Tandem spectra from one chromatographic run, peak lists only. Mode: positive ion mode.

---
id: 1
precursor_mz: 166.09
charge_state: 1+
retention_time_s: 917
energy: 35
peaks:
  120.02: 999
  124.02: 17
  138.03: 40
  148.08: 11
  149.12: 51

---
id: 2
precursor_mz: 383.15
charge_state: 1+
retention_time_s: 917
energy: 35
peaks:
  178.11: 82
  206.17: 122
  208.13: 104
  209.11: 268
  313.15: 208
  319.24: 412
  320.23: 33
  337.17: 28
  345.24: 27
  362.40: 82
  363.26: 999
  364.44: 69
  365.25: 133
  366.25: 69

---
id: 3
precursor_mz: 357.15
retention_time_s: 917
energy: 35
peaks:
  164.07: 24
  166.07: 24
  182.03: 225
  184.13: 211
  241.12: 18
  302.11: 12
  304.19: 20
  311.22: 13
  319.24: 14
  321.18: 33
  322.26: 11
  337.18: 285
  339.08: 999
  340.08: 31

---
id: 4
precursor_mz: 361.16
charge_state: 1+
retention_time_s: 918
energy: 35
peaks:
  166.11: 49
  184.13: 449
  185.10: 30
  304.33: 19
  323.11: 26
  324.17: 22
  340.28: 143
  341.17: 999
  342.30: 237
  343.09: 290
  344.18: 23

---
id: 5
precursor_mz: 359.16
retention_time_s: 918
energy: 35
peaks:
  164.17: 23
  166.12: 32
  182.12: 246
  184.10: 379
  243.10: 16
  302.29: 15
  304.17: 17
  321.20: 48
  322.20: 23
  339.17: 999
  340.39: 86
  341.08: 768
  342.16: 21
  349.97: 14

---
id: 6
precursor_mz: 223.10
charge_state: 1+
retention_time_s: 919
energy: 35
peaks:
  120.06: 15
  177.06: 999
  203.11: 25
  206.16: 47

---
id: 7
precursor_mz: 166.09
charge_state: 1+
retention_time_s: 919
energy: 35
peaks:
  120.07: 999
  124.06: 19
  138.08: 26
  148.02: 11
  149.05: 49

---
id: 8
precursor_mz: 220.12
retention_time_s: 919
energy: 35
peaks:
  72.04: 27
  90.00: 388
  116.00: 48
  166.13: 10
  174.09: 44
  184.10: 302
  199.37: 47
  202.14: 999
  207.76: 18
  208.46: 12

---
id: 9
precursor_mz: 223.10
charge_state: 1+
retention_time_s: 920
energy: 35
peaks:
  120.20: 19
  177.11: 999
  203.07: 21
  206.12: 48

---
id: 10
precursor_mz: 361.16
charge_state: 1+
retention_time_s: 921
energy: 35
peaks:
  166.16: 42
  184.11: 439
  245.19: 12
  280.89: 13
  304.19: 30
  317.22: 35
  321.32: 15
  323.13: 32
  324.25: 20
  341.16: 999
  342.31: 54
  342.95: 323
  344.18: 26
  351.81: 13

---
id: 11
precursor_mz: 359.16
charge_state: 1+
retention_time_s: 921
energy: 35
peaks:
  164.03: 21
  166.04: 47
  182.09: 238
  184.08: 370
  197.17: 28
  243.24: 73
  261.05: 22
  304.33: 15
  321.17: 46
  339.16: 999
  340.47: 122
  341.11: 786
  342.11: 24
  349.96: 37

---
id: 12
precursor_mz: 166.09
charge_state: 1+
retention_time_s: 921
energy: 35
peaks:
  120.10: 999
  124.06: 21
  149.02: 38

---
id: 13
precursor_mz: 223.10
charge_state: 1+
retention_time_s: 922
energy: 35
peaks:
  120.11: 27
  177.06: 999
  203.09: 24
  206.10: 50

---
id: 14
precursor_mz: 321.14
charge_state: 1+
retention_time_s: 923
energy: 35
peaks:
  159.05: 999
  171.23: 80
  185.07: 57
  198.20: 57
  258.25: 223
  275.14: 96
  278.24: 105
  285.21: 182
  301.17: 75
  302.48: 75
  303.15: 620
  304.14: 165
  304.82: 52
  312.01: 67

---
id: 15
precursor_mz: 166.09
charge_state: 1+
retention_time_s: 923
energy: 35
peaks:
  120.07: 999
  124.04: 24
  148.26: 12
  149.15: 35

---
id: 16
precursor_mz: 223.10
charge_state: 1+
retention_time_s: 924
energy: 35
peaks:
  120.14: 21
  177.11: 999
  203.12: 22
  206.09: 47

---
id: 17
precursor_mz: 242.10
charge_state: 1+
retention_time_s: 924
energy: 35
peaks:
  112.08: 351
  153.03: 410
  171.19: 22
  194.25: 17
  196.26: 47
  224.15: 999
  227.15: 11

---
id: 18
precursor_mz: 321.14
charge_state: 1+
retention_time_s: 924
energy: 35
peaks:
  159.10: 999
  171.06: 98
  185.18: 86
  258.09: 249
  260.26: 55
  275.18: 236
  276.36: 90
  278.25: 100
  285.21: 133
  292.70: 59
  303.11: 852
  304.19: 173
  305.38: 58
  311.44: 77

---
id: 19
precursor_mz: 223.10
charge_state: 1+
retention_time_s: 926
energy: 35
peaks:
  177.13: 999
  203.17: 15
  206.06: 34

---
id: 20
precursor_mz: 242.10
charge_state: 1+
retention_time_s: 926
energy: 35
peaks:
  112.03: 358
  153.07: 437
  171.11: 25
  194.08: 23
  196.25: 30
  201.03: 10
  224.16: 999

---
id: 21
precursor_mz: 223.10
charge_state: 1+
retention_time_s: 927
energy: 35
peaks:
  177.16: 999
  203.18: 20
  206.11: 41

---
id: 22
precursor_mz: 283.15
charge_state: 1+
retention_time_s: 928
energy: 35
peaks:
  134.08: 61
  178.11: 35
  235.22: 27
  237.17: 999

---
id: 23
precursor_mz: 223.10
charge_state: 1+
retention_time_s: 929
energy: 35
peaks:
  177.08: 999
  203.11: 24
  206.16: 50

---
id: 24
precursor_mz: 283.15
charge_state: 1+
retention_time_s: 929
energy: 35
peaks:
  134.09: 57
  178.15: 34
  235.17: 28
  236.40: 84
  237.21: 999

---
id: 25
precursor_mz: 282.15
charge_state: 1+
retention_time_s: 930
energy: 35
peaks:
  134.09: 64
  135.06: 43
  176.16: 17
  177.13: 31
  235.42: 215
  236.21: 999
  237.19: 32
  264.16: 10

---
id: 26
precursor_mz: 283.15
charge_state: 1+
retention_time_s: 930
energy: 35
peaks:
  134.06: 61
  178.11: 37
  235.16: 32
  237.20: 999

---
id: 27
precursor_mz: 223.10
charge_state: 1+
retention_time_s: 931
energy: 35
peaks:
  177.12: 999
  203.07: 24
  206.18: 46

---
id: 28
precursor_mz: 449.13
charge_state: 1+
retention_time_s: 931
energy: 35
peaks:
  143.00: 999
  163.03: 16
  289.05: 20
  307.25: 10
  317.25: 11
  403.04: 20
  405.18: 19
  413.21: 23
  431.02: 84

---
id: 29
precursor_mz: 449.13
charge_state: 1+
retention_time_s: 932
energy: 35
peaks:
  143.03: 999
  163.01: 19
  288.91: 20
  307.01: 19
  320.34: 13
  405.22: 10
  413.27: 12
  430.39: 19
  431.23: 62

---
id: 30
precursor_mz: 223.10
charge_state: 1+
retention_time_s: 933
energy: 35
peaks:
  177.07: 999
  203.06: 21
  206.21: 49

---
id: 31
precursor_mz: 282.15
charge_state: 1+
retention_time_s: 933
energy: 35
peaks:
  134.06: 71
  135.11: 33
  176.11: 11
  177.16: 27
  211.15: 17
  235.17: 138
  236.16: 999
  237.30: 27
  264.11: 18
  265.06: 10

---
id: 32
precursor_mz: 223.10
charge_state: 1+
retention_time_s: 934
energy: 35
peaks:
  177.12: 999
  203.22: 21
  206.08: 55

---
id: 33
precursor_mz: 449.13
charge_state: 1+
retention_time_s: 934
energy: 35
peaks:
  143.07: 999
  289.05: 36
  305.04: 17
  320.06: 56
  387.22: 18
  389.33: 12
  403.20: 41
  405.29: 19
  413.02: 34
  417.17: 16
  431.07: 118
  432.34: 27
  439.74: 12
  440.55: 13

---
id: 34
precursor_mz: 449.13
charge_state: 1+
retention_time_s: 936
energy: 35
peaks:
  143.09: 999
  287.11: 45
  318.32: 52
  320.26: 126
  328.20: 50
  374.33: 48
  389.02: 50
  403.17: 68
  405.28: 54
  429.24: 46
  430.44: 116
  431.24: 210
  432.24: 54
  439.89: 66

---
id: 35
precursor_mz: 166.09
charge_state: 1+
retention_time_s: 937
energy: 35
peaks:
  120.11: 999
  124.02: 17
  147.98: 10
  149.09: 40

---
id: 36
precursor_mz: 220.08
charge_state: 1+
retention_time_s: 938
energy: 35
peaks:
  90.00: 19
  146.12: 11
  174.05: 114
  184.12: 15
  202.04: 999

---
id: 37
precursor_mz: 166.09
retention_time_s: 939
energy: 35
peaks:
  120.09: 999
  124.07: 13
  147.98: 11
  149.09: 39

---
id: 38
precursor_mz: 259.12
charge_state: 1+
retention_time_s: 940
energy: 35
peaks:
  147.00: 229
  201.27: 250
  202.27: 226
  203.08: 916
  214.13: 418
  217.18: 163
  218.02: 170
  229.44: 753
  230.14: 999
  231.19: 183
  240.29: 238
  241.11: 398
  242.06: 178
  245.38: 173

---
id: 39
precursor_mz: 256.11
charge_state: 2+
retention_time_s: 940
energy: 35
peaks:
  200.13: 193
  219.06: 17
  228.13: 999
  335.15: 93
  338.80: 25
  394.14: 18
  394.82: 74

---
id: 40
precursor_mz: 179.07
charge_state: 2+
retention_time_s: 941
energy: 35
peaks:
  79.06: 25
  107.09: 86
  113.08: 35
  130.53: 54
  133.04: 78
  137.06: 52
  139.35: 40
  147.12: 25
  150.97: 181
  158.52: 999
  161.08: 199
  162.06: 67
  166.81: 148
  167.46: 523

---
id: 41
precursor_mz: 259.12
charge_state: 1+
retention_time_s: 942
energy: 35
peaks:
  146.88: 78
  201.81: 180
  203.14: 737
  204.11: 57
  214.11: 121
  215.12: 67
  229.03: 207
  229.91: 999
  230.83: 174
  231.94: 62
  240.10: 90
  241.06: 159
  242.17: 72
  243.16: 82

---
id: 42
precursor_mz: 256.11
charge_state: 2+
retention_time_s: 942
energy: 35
peaks:
  200.23: 169
  219.08: 11
  228.12: 999
  335.00: 76
  338.76: 20
  394.77: 80

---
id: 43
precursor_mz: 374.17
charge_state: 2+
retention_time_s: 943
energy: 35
peaks:
  200.24: 60
  228.17: 212
  256.11: 999
  257.00: 11
  335.10: 49
  338.78: 10
  346.09: 34
  394.78: 29

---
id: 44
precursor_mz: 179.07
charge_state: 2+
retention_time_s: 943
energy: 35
peaks:
  78.97: 36
  107.09: 104
  113.05: 27
  130.51: 59
  133.03: 67
  137.10: 47
  145.17: 29
  147.12: 28
  151.10: 189
  158.58: 999
  161.17: 198
  162.20: 63
  167.35: 603
  259.67: 25

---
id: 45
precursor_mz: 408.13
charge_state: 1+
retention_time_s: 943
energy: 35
peaks:
  130.10: 13
  160.14: 283
  322.30: 213
  364.24: 999
  390.32: 46

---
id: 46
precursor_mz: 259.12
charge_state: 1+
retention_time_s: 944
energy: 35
peaks:
  147.01: 145
  201.34: 116
  202.28: 194
  203.17: 999
  214.12: 115
  217.15: 121
  229.51: 559
  230.21: 621
  231.30: 131
  232.14: 99
  240.26: 117
  241.11: 400
  242.23: 135
  243.03: 253

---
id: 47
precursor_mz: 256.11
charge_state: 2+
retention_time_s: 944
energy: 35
peaks:
  191.03: 13
  200.08: 204
  219.16: 15
  228.09: 999
  335.10: 89
  338.97: 22
  394.69: 101

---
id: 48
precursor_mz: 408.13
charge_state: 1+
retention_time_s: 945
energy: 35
peaks:
  130.12: 17
  160.06: 279
  322.26: 199
  364.25: 999
  390.24: 46

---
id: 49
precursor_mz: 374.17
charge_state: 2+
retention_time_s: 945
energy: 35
peaks:
  200.08: 63
  228.14: 187
  256.08: 999
  256.84: 26
  335.04: 43
  338.64: 11
  346.08: 37
  356.26: 20
  394.87: 17

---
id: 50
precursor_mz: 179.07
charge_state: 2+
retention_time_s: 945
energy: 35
peaks:
  107.11: 109
  113.05: 37
  130.56: 46
  133.00: 99
  137.16: 72
  138.07: 33
  145.11: 47
  147.08: 34
  150.99: 220
  158.42: 999
  159.12: 46
  161.05: 263
  162.04: 71
  167.28: 682

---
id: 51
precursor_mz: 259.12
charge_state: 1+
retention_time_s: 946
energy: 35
peaks:
  147.08: 268
  202.08: 289
  203.16: 999
  211.91: 315
  213.23: 236
  214.15: 595
  217.01: 264
  218.03: 303
  229.44: 679
  230.24: 955
  240.19: 442
  241.10: 927
  242.14: 556
  243.07: 734

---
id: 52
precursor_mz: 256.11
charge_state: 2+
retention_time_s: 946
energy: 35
peaks:
  191.08: 13
  200.12: 197
  208.14: 26
  219.17: 11
  228.14: 999
  238.14: 29
  239.24: 16
  240.97: 14
  335.07: 112
  338.75: 26
  394.66: 101

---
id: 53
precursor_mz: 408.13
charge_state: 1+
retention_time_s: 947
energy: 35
peaks:
  130.01: 17
  160.21: 276
  322.22: 210
  364.27: 999
  390.12: 81

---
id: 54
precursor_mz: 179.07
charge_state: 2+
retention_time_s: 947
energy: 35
peaks:
  79.03: 59
  106.98: 194
  113.11: 60
  132.96: 148
  137.10: 116
  139.29: 47
  151.12: 258
  158.51: 999
  159.19: 67
  161.11: 413
  162.11: 98
  163.95: 47
  166.67: 71
  167.31: 604

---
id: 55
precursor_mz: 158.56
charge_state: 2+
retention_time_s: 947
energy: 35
peaks:
  70.01: 23
  96.95: 119
  98.93: 57
  106.92: 399
  112.06: 994
  114.95: 26
  116.91: 826
  117.97: 17
  130.34: 52
  137.54: 44
  138.19: 18
  139.97: 999
  141.08: 51
  146.38: 48

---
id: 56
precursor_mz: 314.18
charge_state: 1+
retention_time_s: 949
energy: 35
peaks:
  117.15: 23
  135.10: 999
  215.27: 13
  229.17: 17
  269.33: 12
  286.22: 21
  295.56: 55
  296.71: 371
  299.35: 10
  305.12: 20

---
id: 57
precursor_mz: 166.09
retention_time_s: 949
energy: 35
peaks:
  120.03: 999
  124.00: 24
  125.03: 11
  145.28: 11
  148.17: 20
  149.06: 44

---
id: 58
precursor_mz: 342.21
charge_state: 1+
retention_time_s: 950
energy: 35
peaks:
  117.05: 25
  135.06: 999
  136.13: 32
  295.26: 20
  296.29: 20
  297.00: 24
  305.11: 15
  314.45: 15
  322.15: 11
  323.10: 28
  323.99: 32
  325.28: 12
  332.15: 10

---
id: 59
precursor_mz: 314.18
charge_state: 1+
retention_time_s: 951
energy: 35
peaks:
  117.18: 20
  135.07: 999
  295.59: 36
  296.66: 332

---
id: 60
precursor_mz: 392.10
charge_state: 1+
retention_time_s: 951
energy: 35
peaks:
  126.04: 29
  144.15: 999
  145.10: 86
  306.15: 346
  307.16: 75
  348.19: 116
  349.21: 28
  374.18: 70
  375.19: 21

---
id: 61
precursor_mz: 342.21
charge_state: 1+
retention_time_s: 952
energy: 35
peaks:
  117.07: 17
  135.00: 999
  136.17: 39
  297.20: 22
  323.31: 15
  325.08: 18

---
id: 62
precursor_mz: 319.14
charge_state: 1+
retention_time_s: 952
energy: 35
peaks:
  157.08: 999
  158.25: 15
  185.09: 63
  259.10: 13
  297.30: 16
  299.23: 13
  301.21: 30
  302.12: 11
  318.80: 15

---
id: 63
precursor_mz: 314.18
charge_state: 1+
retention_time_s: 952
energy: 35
peaks:
  117.10: 17
  135.06: 999
  295.90: 50
  296.70: 295

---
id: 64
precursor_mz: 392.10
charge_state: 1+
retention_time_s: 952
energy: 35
peaks:
  126.01: 50
  127.07: 10
  144.07: 999
  145.08: 141
  306.16: 454
  307.14: 124
  348.12: 144
  349.25: 47
  374.15: 88
  375.18: 39

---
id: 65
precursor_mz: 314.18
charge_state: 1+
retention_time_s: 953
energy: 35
peaks:
  117.16: 14
  135.02: 999
  295.88: 32
  296.85: 287

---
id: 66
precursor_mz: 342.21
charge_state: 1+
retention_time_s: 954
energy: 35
peaks:
  117.08: 15
  135.13: 999

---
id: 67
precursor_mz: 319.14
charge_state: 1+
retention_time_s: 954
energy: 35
peaks:
  157.19: 999
  185.13: 89
  274.76: 16
  290.95: 13
  304.30: 10
  309.65: 11

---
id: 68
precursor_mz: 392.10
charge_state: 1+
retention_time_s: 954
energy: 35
peaks:
  125.99: 39
  127.16: 17
  144.06: 999
  145.10: 219
  187.13: 11
  306.15: 430
  307.19: 230
  348.17: 132
  349.22: 76
  374.13: 78
  375.20: 58

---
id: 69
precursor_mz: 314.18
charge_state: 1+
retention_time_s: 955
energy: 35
peaks:
  117.12: 16
  135.02: 999
  295.32: 12
  296.73: 335

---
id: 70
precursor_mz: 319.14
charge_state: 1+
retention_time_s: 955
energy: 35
peaks:
  157.09: 999
  185.14: 71
  229.23: 22
  274.54: 14
  301.08: 49
  319.43: 25

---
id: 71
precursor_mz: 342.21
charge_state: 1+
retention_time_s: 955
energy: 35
peaks:
  117.07: 21
  135.01: 999
  296.73: 17

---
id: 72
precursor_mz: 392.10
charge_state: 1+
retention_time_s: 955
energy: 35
peaks:
  126.04: 48
  127.12: 10
  144.06: 999
  145.07: 110
  306.19: 466
  307.19: 104
  348.15: 162
  349.15: 41
  374.14: 96
  375.23: 35

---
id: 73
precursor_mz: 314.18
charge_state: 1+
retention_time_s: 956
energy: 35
peaks:
  117.14: 16
  135.05: 999
  296.05: 97
  296.81: 231

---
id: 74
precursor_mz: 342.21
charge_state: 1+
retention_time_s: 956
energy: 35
peaks:
  117.11: 32
  135.03: 999
  296.94: 13

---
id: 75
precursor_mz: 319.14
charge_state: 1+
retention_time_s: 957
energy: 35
peaks:
  157.10: 999
  158.20: 17
  185.16: 95
  199.10: 16
  291.36: 10
  319.00: 19

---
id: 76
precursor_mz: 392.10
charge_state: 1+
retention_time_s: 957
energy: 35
peaks:
  126.03: 49
  126.97: 13
  144.00: 999
  145.04: 232
  187.07: 11
  306.22: 437
  307.18: 222
  348.19: 127
  349.27: 75
  374.20: 71
  375.32: 65

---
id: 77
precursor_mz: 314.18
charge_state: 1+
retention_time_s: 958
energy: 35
peaks:
  117.09: 12
  135.04: 999
  295.62: 44
  296.76: 330

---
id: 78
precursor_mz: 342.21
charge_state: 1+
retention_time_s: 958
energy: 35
peaks:
  117.10: 33
  135.07: 999
  296.23: 13
  296.93: 15
  297.89: 10
  324.09: 16
  325.17: 10

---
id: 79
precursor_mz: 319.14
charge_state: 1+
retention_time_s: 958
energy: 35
peaks:
  157.06: 999
  158.08: 13
  185.02: 88
  257.35: 14
  273.08: 20
  291.28: 13
  295.61: 15
  301.34: 28
  319.34: 36

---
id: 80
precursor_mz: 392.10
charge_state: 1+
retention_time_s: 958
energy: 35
peaks:
  126.03: 47
  127.06: 19
  144.08: 999
  145.04: 328
  306.16: 334
  307.18: 339
  348.24: 89
  349.14: 117
  374.20: 49
  375.14: 95

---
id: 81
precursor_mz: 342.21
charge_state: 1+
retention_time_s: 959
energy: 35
peaks:
  117.15: 22
  135.03: 999
  136.12: 45
  179.98: 12
  283.81: 23
  295.42: 14
  296.40: 25
  297.19: 23
  298.31: 24
  306.07: 12
  323.17: 69
  324.12: 24
  325.16: 41
  334.14: 13

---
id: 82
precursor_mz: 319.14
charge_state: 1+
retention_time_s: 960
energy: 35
peaks:
  157.11: 999
  158.08: 14
  185.12: 50
  199.22: 13
  229.25: 10
  273.24: 28
  299.20: 13
  300.26: 13
  301.25: 33

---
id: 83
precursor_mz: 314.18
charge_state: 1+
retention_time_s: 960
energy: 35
peaks:
  117.10: 22
  135.06: 999
  295.46: 17
  296.64: 380

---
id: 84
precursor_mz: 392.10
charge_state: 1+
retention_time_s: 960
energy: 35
peaks:
  126.05: 42
  127.10: 12
  144.01: 999
  145.05: 171
  306.16: 461
  307.14: 184
  348.21: 146
  349.28: 67
  374.15: 91
  375.19: 49

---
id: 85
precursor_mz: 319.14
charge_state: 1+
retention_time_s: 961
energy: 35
peaks:
  156.17: 95
  157.09: 999
  158.19: 66
  185.08: 53
  201.01: 31
  257.29: 27
  273.08: 93
  274.12: 38
  277.10: 27
  288.46: 44
  299.98: 141
  301.09: 112
  302.23: 67
  310.03: 30

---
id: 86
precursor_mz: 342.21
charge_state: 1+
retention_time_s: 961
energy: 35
peaks:
  117.18: 21
  135.03: 999
  180.15: 20
  183.22: 31
  283.79: 318
  296.25: 52
  297.63: 150
  304.08: 24
  306.19: 19
  307.17: 36
  319.47: 59
  322.17: 37
  324.22: 118
  333.19: 34

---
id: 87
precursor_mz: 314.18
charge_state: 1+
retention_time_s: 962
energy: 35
peaks:
  117.13: 16
  134.99: 999
  286.09: 11
  295.35: 26
  296.59: 402
  305.09: 11

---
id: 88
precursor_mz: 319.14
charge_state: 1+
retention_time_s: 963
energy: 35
peaks:
  157.06: 999
  185.13: 95
  216.09: 26
  231.10: 29
  254.72: 25
  257.20: 43
  269.35: 42
  273.13: 206
  287.01: 24
  290.82: 40
  299.11: 40
  301.13: 167
  302.31: 48
  309.87: 40

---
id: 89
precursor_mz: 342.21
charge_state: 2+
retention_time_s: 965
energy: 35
peaks:
  135.11: 530
  183.11: 117
  283.78: 999
  284.42: 399
  297.66: 663
  298.39: 231
  307.06: 144
  319.48: 155
  323.21: 927
  324.34: 341
  325.22: 921
  333.49: 120
  473.45: 278
  594.55: 128

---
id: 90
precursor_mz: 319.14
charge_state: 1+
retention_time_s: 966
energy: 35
peaks:
  157.10: 999
  185.28: 49
  259.30: 54
  262.58: 40
  273.15: 373
  275.16: 48
  276.29: 40
  290.51: 49
  300.24: 78
  301.16: 274
  302.30: 132
  309.47: 36
  310.38: 54
  319.21: 43

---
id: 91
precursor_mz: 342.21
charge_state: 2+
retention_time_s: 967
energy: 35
peaks:
  135.11: 400
  283.91: 603
  295.39: 102
  297.58: 408
  298.36: 125
  306.38: 90
  319.50: 100
  321.35: 91
  322.36: 166
  323.22: 838
  324.22: 371
  325.21: 999
  473.42: 196
  586.41: 85

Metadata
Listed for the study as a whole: Medicago truncatula, blank sample
Acquired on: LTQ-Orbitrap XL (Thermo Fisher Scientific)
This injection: tissue: shoot; organism: Medicago truncatula; cultivar: Jemalong A17; treatment: 18O-labeled
Title: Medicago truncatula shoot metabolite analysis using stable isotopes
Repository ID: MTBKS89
